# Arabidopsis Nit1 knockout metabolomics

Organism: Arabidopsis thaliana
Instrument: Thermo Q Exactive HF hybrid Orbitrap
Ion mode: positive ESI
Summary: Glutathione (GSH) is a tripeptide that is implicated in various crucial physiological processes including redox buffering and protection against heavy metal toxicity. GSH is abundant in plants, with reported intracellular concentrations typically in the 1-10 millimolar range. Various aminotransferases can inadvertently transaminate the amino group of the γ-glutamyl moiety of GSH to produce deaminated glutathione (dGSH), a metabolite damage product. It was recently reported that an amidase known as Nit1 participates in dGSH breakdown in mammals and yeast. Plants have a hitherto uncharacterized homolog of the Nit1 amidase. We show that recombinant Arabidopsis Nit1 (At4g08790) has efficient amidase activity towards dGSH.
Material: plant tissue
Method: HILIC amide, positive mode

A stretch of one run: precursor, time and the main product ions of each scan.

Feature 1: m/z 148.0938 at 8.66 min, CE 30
  84.0445,100%
  102.0551,32%
  130.0500,29%

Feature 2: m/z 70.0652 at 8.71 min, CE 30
  68.0496,2%
  70.0653,100%

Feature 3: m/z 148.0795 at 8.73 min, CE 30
  84.0445,100%
  102.0551,33%
  130.0501,28%

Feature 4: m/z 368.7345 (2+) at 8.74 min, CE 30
  62.6589,2%
  77.5460,2%
  84.1862,2%
  125.6216,2%
  183.1498,5%
  213.3482,15%
  213.3746,4%
  239.6912,10%
  262.6944,10%
  275.2100,22%
  275.7103,3%
  304.2138,3%
  311.2027,43%
  311.7043,8%
  320.2095,11%
  368.7339,100%
  502.6011,2%

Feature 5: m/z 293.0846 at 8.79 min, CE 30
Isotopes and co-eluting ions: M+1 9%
  70.0652,1%
  118.0685,2%
  119.0723,1%
  203.0522,1%
  293.0844,100%

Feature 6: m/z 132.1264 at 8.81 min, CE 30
  60.0559,40%
  61.0531,11%
  61.0592,10%
  72.0809,51%
  73.0842,100%
  98.0798,6%
  114.1024,3%
  115.1065,32%

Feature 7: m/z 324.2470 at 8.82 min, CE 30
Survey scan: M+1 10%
  60.0559,7%
  72.0809,8%
  114.1027,7%
  131.1292,100%

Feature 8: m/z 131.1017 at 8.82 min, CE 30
  60.0559,39%
  72.0809,100%
  97.0764,6%
  114.1027,32%

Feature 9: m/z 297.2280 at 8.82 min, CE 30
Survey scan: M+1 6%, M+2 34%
  60.0559,7%
  72.0809,8%
  114.1027,6%
  131.1292,100%

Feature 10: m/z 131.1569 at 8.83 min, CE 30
  60.0559,36%
  72.0809,100%
  97.0760,6%
  114.1027,27%

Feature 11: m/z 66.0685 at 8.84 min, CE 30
  51.1493,5%
  55.0292,6%
  55.0546,100%
  60.0559,34%

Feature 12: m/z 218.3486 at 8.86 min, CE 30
  95.0487,66%
  127.0866,75%
  144.9976,100%
  162.0247,67%

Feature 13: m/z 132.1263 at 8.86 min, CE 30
  60.0560,41%
  61.0529,10%
  61.0593,9%
  72.0810,54%
  73.0842,100%
  98.0794,2%
  115.1066,33%

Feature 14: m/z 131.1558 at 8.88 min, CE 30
  60.0559,43%
  72.0809,100%
  97.0762,6%
  114.1027,29%

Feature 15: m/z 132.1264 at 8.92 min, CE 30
  60.0560,49%
  61.0109,3%
  61.0529,11%
  61.0593,10%
  72.0809,59%
  73.0842,100%
  86.9413,2%
  98.0795,4%
  114.1027,3%
  115.1063,37%

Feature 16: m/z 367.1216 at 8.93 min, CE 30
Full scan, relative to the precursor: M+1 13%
  367.1212,100%
  367.2280,1%

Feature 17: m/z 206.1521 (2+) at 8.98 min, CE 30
  51.5360,1%
  51.5388,1%
  58.0654,2%
  60.0809,1%
  84.0808,5%
  128.1071,1%
  183.1491,1%
  184.1568,3%
  197.1470,1%
  206.1521,100%
  241.1544,5%

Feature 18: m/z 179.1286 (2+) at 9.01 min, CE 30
  58.9953,10%
  60.0812,2%
  67.0545,6%
  70.0653,4%
  76.0217,100%
  84.0809,41%
  85.0650,9%
  86.9899,3%
  92.0783,5%
  116.0166,26%
  124.0759,2%
  142.0867,3%
  144.0116,20%
  147.6125,16%
  152.0708,10%
  162.0220,36%
  169.0976,4%
  170.1230,2%
  179.1285,25%
  183.1496,3%
  228.1709,23%
  229.1546,18%
  340.2234,9%

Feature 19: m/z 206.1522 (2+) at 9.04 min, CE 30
  51.5358,1%
  51.5389,1%
  58.0654,1%
  60.0810,1%
  84.0810,5%
  128.1068,1%
  138.0911,1%
  143.1544,1%
  183.1494,1%
  184.1571,3%
  206.1522,100%
  241.1548,5%

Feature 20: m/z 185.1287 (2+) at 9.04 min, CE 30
  58.0655,17%
  67.0545,14%
  84.0809,100%
  85.0649,21%
  85.0840,3%
  95.0491,3%
  98.0783,12%
  128.1070,7%
  153.6125,44%
  154.1140,5%
  176.1236,9%
  185.1287,97%
  195.1494,8%
  222.1603,3%
  223.1446,3%
  240.1709,70%
  241.1543,53%
  242.1594,2%
  266.1864,4%
  352.2236,35%
  353.2263,4%

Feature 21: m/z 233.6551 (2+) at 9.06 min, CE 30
  58.0655,5%
  70.0653,100%
  76.0216,10%
  84.0808,11%
  114.1028,7%
  116.0707,49%
  126.0912,5%
  130.0500,3%
  142.9964,2%
  153.6122,8%
  160.0228,2%
  170.1180,7%
  173.1399,7%
  174.1128,3%
  176.1236,5%
  197.1398,6%
  216.0852,3%
  217.1084,4%
  218.4265,4%
  225.1414,13%
  233.6550,96%
  240.1707,17%
  306.2178,19%
  334.2123,12%
  351.2392,41%
  352.2423,2%
  369.2499,30%

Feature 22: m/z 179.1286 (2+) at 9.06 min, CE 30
  59.0494,2%
  60.0811,6%
  67.0544,16%
  70.0652,8%
  76.0218,4%
  84.0809,100%
  85.0649,23%
  92.0783,12%
  95.0495,4%
  124.0759,4%
  129.1024,2%
  135.5945,3%
  142.0863,6%
  147.6126,50%
  148.1144,4%
  152.0706,24%
  169.0970,8%
  170.1242,5%
  179.1285,68%
  183.1494,7%
  210.1608,3%
  215.0428,2%
  228.1708,65%
  229.1543,48%
  230.1588,3%
  254.1857,5%
  281.1498,6%
  340.2233,27%
  341.2272,2%

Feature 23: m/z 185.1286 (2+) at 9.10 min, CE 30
  58.0654,19%
  67.0545,13%
  84.0809,100%
  85.0648,20%
  95.0494,4%
  98.0781,10%
  128.1069,4%
  153.6125,39%
  154.1139,3%
  176.1230,6%
  185.1288,92%
  195.1505,6%
  214.8293,4%
  240.1708,64%
  241.1541,49%
  242.1573,5%
  266.1867,4%
  352.2231,32%
  353.2271,4%

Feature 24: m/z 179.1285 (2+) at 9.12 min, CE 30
  60.0811,5%
  62.9819,2%
  67.0545,18%
  70.0653,9%
  76.0217,27%
  84.0809,100%
  85.0649,20%
  92.0781,7%
  95.0493,2%
  116.0165,7%
  124.0756,2%
  142.0865,9%
  144.0114,2%
  147.6126,45%
  148.1146,5%
  152.0708,20%
  162.0221,8%
  169.0971,9%
  170.1233,4%
  179.1286,67%
  183.1495,6%
  218.3741,4%
  228.1711,68%
  229.1548,44%
  229.1775,2%
  230.1590,2%
  254.1862,5%
  281.1503,5%
  340.2242,24%

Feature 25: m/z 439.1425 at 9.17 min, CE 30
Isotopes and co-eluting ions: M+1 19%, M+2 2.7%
  277.0895,26%
  439.1423,100%

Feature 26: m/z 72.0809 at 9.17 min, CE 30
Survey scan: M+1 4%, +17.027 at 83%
  55.0546,1%
  72.0809,100%

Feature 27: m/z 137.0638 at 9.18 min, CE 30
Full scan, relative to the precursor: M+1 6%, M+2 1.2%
  75.0301,100%
  76.0364,21%
  91.0583,89%
  119.0530,14%
  137.0640,7%

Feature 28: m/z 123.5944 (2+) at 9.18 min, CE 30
  58.0654,11%
  59.0733,10%
  60.0811,7%
  67.0545,23%
  78.0627,100%
  78.5644,7%
  83.0606,2%
  84.0811,5%
  85.0650,6%
  92.0784,23%
  95.0490,8%
  97.0526,10%
  99.0919,2%
  100.0761,2%
  100.5917,4%
  117.1024,63%
  118.0863,2%
  123.5945,14%
  143.1182,7%
  155.1181,24%
  183.1495,61%
  184.1530,6%
  201.1600,2%
  229.1550,78%
  230.1582,10%

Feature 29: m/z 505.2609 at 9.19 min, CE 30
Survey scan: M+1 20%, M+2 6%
  72.0809,95%
  89.1075,100%

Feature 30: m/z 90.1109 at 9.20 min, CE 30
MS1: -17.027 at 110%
  72.0810,14%
  73.0842,100%

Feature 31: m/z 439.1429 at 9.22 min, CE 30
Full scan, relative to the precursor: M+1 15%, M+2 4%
  277.0896,15%
  439.1425,100%

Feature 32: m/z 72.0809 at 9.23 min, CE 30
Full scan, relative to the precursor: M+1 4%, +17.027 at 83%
  55.0546,2%
  72.0809,100%

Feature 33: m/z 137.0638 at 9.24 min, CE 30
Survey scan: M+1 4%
  75.0301,92%
  76.0362,27%
  91.0583,100%
  119.0533,6%
  137.0630,5%

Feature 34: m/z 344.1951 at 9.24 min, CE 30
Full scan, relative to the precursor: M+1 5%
  86.0967,4%
  124.9998,2%
  184.0736,100%

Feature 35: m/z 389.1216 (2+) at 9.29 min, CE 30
  86.0965,6%
  104.1071,49%
  146.9819,25%
  206.0555,100%
  389.1216,23%

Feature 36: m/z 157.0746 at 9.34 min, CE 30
  96.0638,6%
  110.0714,24%
  111.0751,100%

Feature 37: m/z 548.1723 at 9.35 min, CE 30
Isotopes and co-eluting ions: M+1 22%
  86.0965,4%
  146.9819,31%
  206.0555,100%

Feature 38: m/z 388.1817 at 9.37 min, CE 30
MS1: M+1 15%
  50.3675,20%
  54.7397,17%
  61.3865,20%
  88.8822,22%
  216.7232,100%
  307.2766,20%

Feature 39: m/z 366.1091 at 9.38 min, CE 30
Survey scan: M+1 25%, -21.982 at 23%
  366.1090,100%

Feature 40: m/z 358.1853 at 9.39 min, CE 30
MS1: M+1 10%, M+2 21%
  86.0965,3%
  175.1192,7%
  184.0734,100%
  358.1851,3%
